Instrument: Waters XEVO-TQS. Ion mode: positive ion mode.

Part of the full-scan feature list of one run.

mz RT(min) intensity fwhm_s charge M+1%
360.050 8.48 1.3e8 165 - -
362.867 8.51 1.3e8 108 - -
362.035 8.51 1.3e8 108 - -
361.971 8.51 1.3e8 108 - -
363.187 8.51 1.3e8 110 - -
536.444 8.55 1.3e8 6 - -
536.380 8.55 1.3e8 6 - -
536.252 8.55 1.3e8 8 - -
536.316 8.55 1.3e8 6 - -
535.996 8.55 1.3e8 14 - -
536.060 8.55 1.3e8 8 - -
536.124 8.55 1.3e8 8 - -
536.188 8.55 1.3e8 8 - -
535.932 8.55 1.3e8 10 - -
535.868 8.55 1.3e8 10 - -
535.740 8.55 1.3e8 10 - -
535.804 8.55 1.3e8 10 - -
363.059 8.55 1.3e8 120 - -
362.931 8.55 1.3e8 133 - -
362.099 8.55 1.3e8 104 - -
536.700 8.55 1.3e8 6 - -
363.251 8.55 1.3e8 106 - -
536.892 8.55 1.2e8 6 - -
537.148 8.55 1.1e8 10 - -
536.956 8.55 1.1e8 8 - -
362.803 8.58 1.3e8 118 - -
361.843 8.58 1.3e8 110 - -
358.385 8.65 1.3e8 167 - -
144.445 8.65 1.3e8 169 - -
362.995 8.65 1.3e8 137 - -
527.225 8.79 1.3e8 6 - -
527.161 8.79 1.3e8 10 - -
527.097 8.79 1.3e8 6 - -
528.057 8.79 1.3e8 6 - -
527.993 8.79 1.3e8 8 - -
527.929 8.79 1.3e8 8 - -
527.289 8.79 1.3e8 8 - -
527.865 8.79 1.3e8 8 - -
527.737 8.79 1.3e8 8 - -
527.673 8.79 1.3e8 8 - -
527.609 8.79 1.3e8 8 - -
527.545 8.79 1.3e8 8 - -
527.481 8.79 1.3e8 8 - -
527.417 8.79 1.3e8 8 - -
527.353 8.79 1.3e8 8 - -
527.801 8.79 1.3e8 8 - -
147.262 8.85 1.3e8 171 - -
360.306 8.85 1.3e8 165 - -
145.405 8.85 1.3e8 175 - -
596.050 8.85 1.3e8 12 - -
684.209 8.85 1.3e8 10 - -
684.273 8.85 1.3e8 8 - -
684.657 8.85 1.3e8 8 - -
684.593 8.85 1.3e8 8 - -
684.529 8.85 1.3e8 10 - -
684.401 8.85 1.3e8 10 - -
684.337 8.85 1.3e8 10 - -
684.465 8.85 1.3e8 10 - -
684.145 8.85 1.3e8 10 - -
596.114 8.85 1.3e8 10 - -
684.721 8.85 1.3e8 10 - -
684.785 8.85 1.3e8 8 - -
684.081 8.85 1.3e8 10 - -
640.098 8.85 1.3e8 6 - -
685.105 8.85 1.3e8 8 - -
684.849 8.85 1.3e8 8 - -
684.913 8.85 1.3e8 8 - -
595.986 8.85 1.3e8 10 - -
684.017 8.85 1.3e8 8 - -
684.977 8.85 1.3e8 8 - -
685.169 8.85 1.2e8 8 - -
685.041 8.85 1.2e8 8 - -
552.002 8.85 1.2e8 10 - -
685.297 8.85 1.2e8 8 - -
685.233 8.85 1.1e8 8 - -
360.242 8.89 1.3e8 165 - -
358.385 8.92 1.3e8 167 - -
146.622 8.92 1.3e8 173 - -
656.743 8.92 1.3e8 90 - -
654.823 8.92 1.2e8 90 - -
360.114 8.96 1.3e8 165 - -
144.445 8.99 1.3e8 169 - -
655.015 9.06 1.1e8 84 - -
654.887 9.06 1.1e8 90 - -
655.079 9.09 1.2e8 86 - -
654.951 9.09 1.2e8 88 - -
654.759 9.09 1.2e8 86 - -
655.143 9.09 1.1e8 88 - -
147.198 9.13 1.3e8 175 - -
146.686 9.13 1.3e8 175 - -
656.808 9.13 1.3e8 92 - -
656.679 9.13 1.3e8 92 - -
656.615 9.13 1.3e8 90 - -
656.935 9.13 1.3e8 90 - -
656.871 9.13 1.3e8 92 - -
146.814 9.16 1.3e8 175 - -
146.558 9.19 1.3e8 171 - -
146.622 9.19 1.3e8 173 - -
145.405 9.19 1.3e8 175 - -
147.262 9.19 1.3e8 171 - -
363.315 9.19 1.2e8 100 - -
146.494 9.23 1.3e8 167 - -
144.445 9.23 1.3e8 169 - -
147.326 9.23 1.3e8 169 - -
147.390 9.23 1.3e8 161 - -
362.739 9.23 1.3e8 108 - -
146.430 9.33 1.3e8 153 - -
145.469 9.36 1.3e8 161 - -
147.390 9.36 1.3e8 161 - -
144.316 9.36 1.2e8 18 - -
145.853 9.36 1.2e8 18 - -
145.982 9.36 1.2e8 18 - -
146.302 9.36 1.2e8 18 - -
145.789 9.36 1.2e8 18 - -
146.174 9.36 1.1e8 18 - -
145.918 9.36 1.1e8 18 - -
146.046 9.36 1.1e8 18 - -
146.238 9.36 1.1e8 18 - -
146.110 9.36 1.1e8 18 - -
145.597 9.36 1.1e8 18 - -
